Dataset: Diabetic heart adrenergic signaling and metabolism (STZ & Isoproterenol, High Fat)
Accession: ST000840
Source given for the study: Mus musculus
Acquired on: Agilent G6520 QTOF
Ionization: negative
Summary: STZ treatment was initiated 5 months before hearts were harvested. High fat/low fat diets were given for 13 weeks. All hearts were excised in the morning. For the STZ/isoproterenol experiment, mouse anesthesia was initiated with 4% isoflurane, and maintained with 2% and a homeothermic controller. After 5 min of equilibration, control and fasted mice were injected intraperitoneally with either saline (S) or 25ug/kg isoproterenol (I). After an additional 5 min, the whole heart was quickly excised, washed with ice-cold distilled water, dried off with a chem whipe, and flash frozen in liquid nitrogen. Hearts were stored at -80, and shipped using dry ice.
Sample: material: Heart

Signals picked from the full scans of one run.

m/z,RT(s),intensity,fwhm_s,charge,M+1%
250.983,671,1.0e3,7,-,-
331.271,671,8.2e2,8,-,-
200.888,671,7.7e2,11,-,-
517.274,671,7.5e2,10,-,-
120.039,671,7.2e2,47,-,-
233.048,672,1.2e3,11,-,-
515.275,672,8.7e2,7,-,-
407.278,672,8.6e2,34,-,-
246.902,672,7.2e2,12,-,-
172.832,673,8.2e2,41,-,-
519.112,674,1.5e3,251,-,-
275.107,676,1.1e3,31,-,-
473.273,677,8.0e2,19,-,-
360.140,677,7.7e2,16,-,-
406.160,677,7.4e2,28,-,-
346.098,677,7.3e2,5,-,-
488.273,678,9.9e2,11,-,-
275.053,678,8.4e2,14,-,-
503.270,679,1.1e3,40,-,-
402.144,679,1.0e3,20,-,-
276.051,680,1.5e3,45,-,-
232.996,680,1.4e3,48,-,-
389.123,680,8.8e2,27,-,-
447.269,680,8.1e2,30,-,-
358.156,680,6.9e2,20,-,-
134.974,681,8.5e2,7,-,-
248.047,682,1.2e3,61,-,-
372.129,682,8.1e2,19,-,-
196.906,682,7.3e2,13,-,-
234.924,683,1.1e3,9,-,-
199.806,684,1.3e3,99,-,-
472.252,684,1.1e3,19,-,-
289.068,684,1.1e3,12,-,-
259.980,684,7.0e2,7,-,-
135.896,685,9.7e2,89,-,-
255.822,685,7.3e2,8,-,-
98.952,685,7.0e2,13,-,-
432.263,686,8.6e2,14,-,-
196.903,686,8.2e2,7,-,-
390.126,686,7.9e2,10,-,-
449.295,686,7.1e2,9,-,-
473.282,687,8.8e2,4,-,-
287.914,687,7.2e2,15,-,-
486.247,688,9.2e2,9,-,-
263.006,688,7.9e2,8,-,-
673.357,688,7.4e2,36,-,-
331.103,689,1.3e3,31,-,-
198.957,689,9.3e2,53,-,-
304.063,689,8.3e2,13,-,-
317.101,690,1.2e3,8,-,-
431.178,691,8.3e2,33,-,-
176.985,692,1.1e3,19,-,-
521.111,692,9.1e2,91,-,-
176.897,692,8.2e2,43,-,-
253.014,693,9.6e2,7,-,-
162.840,694,1.4e3,140,-,-
341.034,694,7.8e2,39,-,-
461.279,695,1.2e3,12,-,-
285.099,695,1.1e3,54,-,-
402.144,695,9.7e2,13,-,-
661.371,695,7.3e2,31,-,-
288.069,696,1.1e3,59,-,-
168.836,696,9.2e2,18,-,-
163.025,697,1.5e3,18,-,-
635.358,697,8.0e2,54,-,-
673.368,699,7.0e2,14,-,-
329.094,700,1.2e3,71,-,-
255.236,700,1.1e3,10,-,-
513.294,700,9.8e2,50,-,-
486.251,701,9.7e2,62,-,-
390.131,701,9.0e2,38,-,-
488.266,701,8.5e2,21,-,-
432.263,702,9.0e2,32,-,-
346.099,702,8.5e2,15,-,-
635.351,703,9.6e2,14,-,-
233.043,703,8.8e2,22,-,-
101.026,703,8.2e2,14,-,-
177.037,703,7.5e2,9,-,-
116.930,704,1.2e3,135,-,-
517.281,704,9.8e2,16,-,-
581.366,704,9.1e2,52,-,-
416.270,704,7.5e2,30,-,-
287.910,704,7.1e2,11,-,-
331.108,705,1.1e3,10,-,-
275.054,705,7.1e2,34,-,-
407.278,706,1.4e3,31,1,35
326.027,706,7.8e2,9,-,-
421.226,706,7.5e2,12,-,-
275.105,706,7.4e2,10,-,-
288.070,707,1.2e3,51,-,-
472.247,707,9.5e2,11,-,-
390.257,707,9.2e2,26,-,-
406.165,707,9.1e2,18,-,-
304.067,707,7.7e2,11,-,-
195.033,707,7.5e2,11,-,-
134.972,707,6.8e2,13,-,-
193.058,708,7.7e2,14,-,-
290.066,708,6.9e2,5,-,-
531.289,710,8.6e2,24,-,-
341.035,710,8.0e2,9,-,-
276.051,712,1.6e3,23,-,-
326.034,713,1.2e3,44,-,-
275.108,713,8.4e2,8,-,-
617.346,713,6.9e2,23,-,-
331.099,714,1.4e3,8,-,-
176.048,714,1.3e3,7,-,-
317.097,714,1.2e3,28,-,-
250.983,714,1.1e3,39,-,-
445.218,714,7.8e2,12,-,-
233.046,715,9.2e2,32,-,-
263.005,715,7.4e2,16,-,-
517.273,716,1.2e3,49,1,47
520.114,716,6.9e2,77,-,-
261.128,717,7.3e2,35,-,-
502.263,717,6.8e2,10,-,-
415.177,718,7.1e2,22,-,-
636.211,720,1.0e3,36,-,-
472.253,720,1.0e3,8,-,-
463.269,720,9.1e2,7,-,-
458.223,720,6.9e2,5,-,-
289.069,721,1.2e3,20,-,-
291.097,721,8.6e2,16,-,-
192.072,721,8.4e2,58,-,-
176.896,721,7.3e2,11,-,-
488.272,722,1.1e3,30,-,-
444.138,722,9.9e2,9,-,-
521.110,722,9.2e2,17,-,-
195.906,722,8.1e2,75,-,-
491.271,722,7.6e2,7,-,-
691.978,724,1.0e3,259,-,-
176.900,724,9.2e2,30,-,-
504.276,724,7.7e2,34,-,-
475.291,724,6.8e2,4,-,-
318.148,725,9.2e2,12,-,-
146.029,725,8.8e2,39,-,-
253.017,725,7.9e2,6,-,-
521.117,725,7.7e2,10,-,-
515.279,726,1.5e3,22,-,-
444.244,726,9.1e2,9,-,-
434.292,726,7.9e2,30,-,-
263.008,726,7.5e2,26,-,-
360.142,726,6.9e2,34,-,-
268.902,727,8.7e2,25,-,-
661.369,727,7.8e2,54,-,-
138.942,727,7.3e2,25,-,-
196.996,728,7.5e2,28,-,-
292.893,729,1.2e3,35,-,-
673.362,729,1.1e3,80,-,-
389.130,729,9.1e2,12,-,-
276.051,730,1.5e3,53,-,-
170.834,730,1.5e3,191,-,-
472.249,730,1.2e3,10,-,-
474.248,731,8.9e2,37,-,-
390.127,731,7.3e2,13,-,-
416.270,732,1.0e3,33,-,-
248.045,732,9.6e2,4,-,-
268.903,732,7.4e2,7,-,-
499.275,732,6.9e2,24,-,-
663.351,732,6.9e2,28,-,-
637.214,734,9.1e2,23,-,-
431.184,734,8.1e2,12,-,-
447.272,735,1.3e3,15,-,-
488.280,735,1.0e3,9,-,-
637.208,735,8.9e2,6,-,-
255.824,736,1.0e3,48,-,-
326.028,736,9.7e2,9,-,-
527.279,737,8.1e2,36,-,-
521.118,737,8.0e2,8,-,-
331.104,738,1.4e3,38,-,-
635.357,738,1.2e3,52,-,-
255.235,738,1.1e3,7,-,-
502.256,738,9.7e2,13,-,-
473.285,738,9.2e2,7,-,-
174.831,738,7.4e2,33,-,-
444.136,739,7.8e2,16,-,-
174.957,740,1.2e3,45,-,-
257.820,740,1.0e3,71,-,-
389.122,740,8.6e2,12,-,-
192.069,740,8.1e2,19,-,-
446.234,740,7.7e2,35,-,-
120.039,740,7.3e2,35,-,-
530.298,740,7.2e2,10,-,-
272.885,741,1.2e3,54,-,-
196.906,741,1.1e3,10,-,-
402.136,741,8.9e2,8,-,-
253.015,741,8.1e2,6,-,-
463.276,742,1.2e3,9,-,-
475.292,742,8.5e2,19,-,-
521.111,742,7.0e2,8,-,-
255.234,744,1.4e3,123,-,-
517.280,744,1.1e3,53,-,-
209.935,744,8.6e2,61,-,-
531.281,744,7.9e2,31,-,-
326.030,745,9.7e2,14,-,-
531.291,745,8.7e2,23,-,-
329.095,746,1.2e3,43,-,-
195.909,746,1.0e3,10,-,-
491.266,746,8.0e2,19,-,-
317.098,747,1.3e3,26,-,-
255.823,747,1.2e3,22,-,-
529.289,747,1.0e3,83,-,-
346.094,747,9.9e2,107,-,-
248.046,747,9.7e2,79,-,-
607.380,747,7.8e2,64,-,-
390.257,747,7.7e2,23,-,-
415.181,747,6.8e2,29,-,-
214.917,748,1.0e3,13,-,-
727.358,749,7.5e2,56,-,-
530.311,749,7.1e2,12,-,-
250.983,750,1.4e3,62,-,-
195.036,750,9.8e2,16,-,-
261.061,750,7.8e2,9,-,-
505.275,750,7.7e2,35,-,-
391.287,751,1.2e3,30,-,-
275.107,751,8.9e2,12,-,-
473.275,753,1.2e3,39,-,-
233.044,753,9.9e2,10,-,-
390.132,753,8.9e2,23,-,-
502.262,754,7.4e2,6,-,-
491.260,754,7.2e2,13,-,-
331.107,755,1.1e3,9,-,-
521.116,755,8.1e2,35,-,-
174.060,756,1.3e3,75,-,-
253.014,756,8.6e2,7,-,-
421.225,756,8.2e2,43,-,-
444.135,756,7.3e2,12,-,-
446.243,757,9.4e2,20,-,-
285.095,757,8.6e2,12,-,-
359.113,757,7.4e2,19,-,-
176.899,758,1.2e3,53,-,-
444.241,758,1.0e3,28,-,-
168.838,758,1.0e3,118,-,-
404.230,758,8.6e2,16,-,-
402.150,758,7.7e2,6,-,-
505.272,758,7.3e2,10,-,-
261.132,758,6.8e2,19,-,-
472.250,759,1.1e3,43,-,-
326.031,760,1.0e3,10,-,-
637.208,760,6.8e2,8,-,-
174.957,761,1.4e3,42,-,-
488.280,761,1.2e3,11,-,-
177.036,761,8.6e2,30,-,-
192.070,761,8.1e2,55,-,-
477.281,761,7.1e2,12,-,-
421.232,761,7.0e2,10,-,-
389.122,762,1.0e3,15,-,-
219.846,762,9.5e2,120,-,-
462.268,762,8.6e2,16,-,-
474.258,762,6.9e2,18,-,-
310.904,763,1.0e3,38,-,-
196.996,763,8.6e2,28,-,-
637.352,763,8.1e2,31,-,-
299.821,763,7.7e2,34,-,-
504.284,763,7.1e2,18,-,-
331.104,764,1.0e3,5,-,-
289.071,764,9.2e2,5,-,-
473.280,765,1.4e3,9,-,-
172.832,765,1.1e3,149,-,-
275.103,765,8.9e2,12,-,-
421.225,765,8.5e2,29,-,-
471.263,765,6.8e2,24,-,-
248.974,766,1.1e3,85,-,-
333.106,766,6.8e2,8,-,-
257.821,767,1.0e3,24,-,-
418.242,767,7.5e2,21,-,-
332.108,767,7.4e2,8,-,-
317.097,768,1.1e3,63,-,-
195.040,768,8.2e2,5,-,-
289.910,768,7.8e2,20,-,-
346.098,768,7.2e2,17,-,-
432.261,769,9.8e2,42,-,-
233.044,769,9.7e2,8,-,-
505.279,769,7.8e2,12,-,-
261.128,769,7.3e2,30,-,-
198.956,770,1.0e3,91,-,-
336.900,770,8.4e2,62,-,-
316.063,770,8.2e2,21,-,-
132.868,771,1.4e3,28,-,-
283.266,771,1.1e3,37,-,-
431.182,771,8.2e2,10,-,-
607.375,771,7.7e2,30,-,-
699.376,771,7.4e2,27,-,-
332.114,771,7.1e2,12,-,-
233.047,772,9.7e2,13,-,-
404.232,772,9.1e2,37,-,-
341.035,772,8.7e2,84,-,-
299.825,773,7.4e2,8,-,-
463.271,774,1.1e3,11,-,-
255.823,774,1.0e3,12,-,-
195.044,775,1.0e3,10,-,-
289.071,775,8.9e2,8,-,-
475.293,775,8.5e2,14,-,-
329.094,776,1.0e3,28,-,-
326.028,777,9.9e2,10,-,-
519.272,777,7.1e2,15,-,-
448.274,778,7.6e2,16,-,-
445.242,778,7.5e2,12,-,-
304.066,778,6.9e2,8,-,-
347.209,778,6.9e2,32,-,-
372.138,778,6.8e2,19,-,-
304.169,779,7.5e2,3,-,-
235.113,779,7.3e2,25,-,-
501.267,780,1.4e3,91,-,-
488.277,780,1.2e3,21,-,-
477.282,780,8.1e2,17,-,-
490.283,781,8.1e2,28,-,-
276.053,782,1.4e3,20,-,-
444.238,782,1.0e3,19,-,-
391.281,782,8.6e2,19,-,-
159.846,783,1.4e3,130,-,-
402.138,783,9.3e2,9,-,-
289.069,783,8.7e2,9,-,-
505.278,783,7.6e2,13,-,-
504.287,783,7.4e2,16,-,-
116.965,784,1.4e3,11,-,-
635.357,785,1.3e3,66,-,-
637.206,786,7.0e2,28,-,-
673.363,787,1.1e3,39,-,-
138.941,787,7.9e2,40,-,-
938.996,787,7.5e2,111,-,-
331.105,788,1.0e3,15,-,-
462.271,788,9.4e2,14,-,-
358.157,788,7.4e2,40,-,-
255.825,789,1.1e3,19,-,-
304.068,789,7.8e2,22,-,-
263.007,789,7.7e2,16,-,-
250.985,790,1.3e3,13,-,-
517.281,790,1.3e3,31,-,-
529.292,790,1.1e3,51,-,-
326.033,790,9.7e2,14,-,-
446.247,790,8.4e2,12,-,-
431.174,790,6.8e2,8,-,-
233.044,791,9.1e2,14,-,-
434.296,792,1.5e3,58,-,-
257.821,792,1.0e3,36,-,-
271.104,792,8.7e2,10,-,-
473.278,793,1.2e3,15,-,-
491.265,793,1.0e3,22,-,-
502.259,793,9.5e2,42,-,-
402.144,793,9.0e2,8,-,-
637.351,793,7.9e2,9,-,-
521.112,793,7.7e2,51,-,-
432.268,794,8.1e2,16,-,-
304.063,794,8.1e2,22,-,-
288.073,794,7.5e2,18,-,-
418.233,794,7.0e2,31,-,-
661.369,795,7.7e2,73,-,-
177.033,795,7.2e2,8,-,-
501.262,796,1.5e3,6,-,-
270.899,796,7.5e2,20,-,-
516.285,796,7.5e2,7,-,-
331.105,797,1.2e3,22,-,-
531.287,797,9.4e2,50,-,-
530.316,797,7.1e2,7,-,-
472.251,798,1.1e3,39,-,-
268.900,798,1.1e3,8,-,-
475.292,798,8.6e2,7,-,-
176.982,798,7.5e2,25,-,-
431.181,798,6.9e2,7,-,-
290.070,798,6.8e2,27,-,-
250.983,799,1.4e3,50,-,-
255.822,799,1.0e3,15,-,-
233.045,800,9.3e2,7,-,-
275.106,800,9.0e2,43,-,-
459.306,800,8.6e2,16,-,-
515.284,801,1.3e3,14,-,-
195.907,801,1.3e3,125,-,-
448.266,801,7.7e2,19,-,-
261.131,801,7.5e2,10,-,-
460.245,801,7.3e2,11,-,-
283.265,802,1.1e3,14,-,-
505.278,802,9.8e2,7,-,-
727.363,802,7.7e2,44,-,-
527.286,802,7.1e2,28,-,-
346.093,802,6.9e2,7,-,-
637.350,803,9.6e2,5,-,-
446.241,803,9.5e2,8,-,-
208.074,803,8.1e2,9,-,-
347.212,803,6.9e2,11,-,-
299.820,804,9.2e2,22,-,-
259.982,804,8.9e2,45,-,-
415.177,804,6.8e2,10,-,-
196.995,805,9.5e2,52,-,-
607.383,805,8.0e2,9,-,-
347.093,806,1.5e3,137,-,-
408.282,806,7.5e2,34,-,-
195.035,807,1.0e3,29,-,-
248.976,807,9.1e2,12,-,-
530.306,808,7.5e2,8,-,-
637.357,809,9.2e2,8,-,-
490.287,809,9.0e2,23,-,-
285.102,809,8.1e2,13,-,-
491.263,809,8.0e2,5,-,-
421.226,809,7.0e2,13,-,-
581.365,810,1.2e3,8,-,-
263.009,810,1.0e3,30,-,-
389.128,810,7.7e2,30,-,-
699.377,810,7.3e2,22,-,-
146.028,810,7.2e2,7,-,-
697.353,810,6.8e2,71,-,-
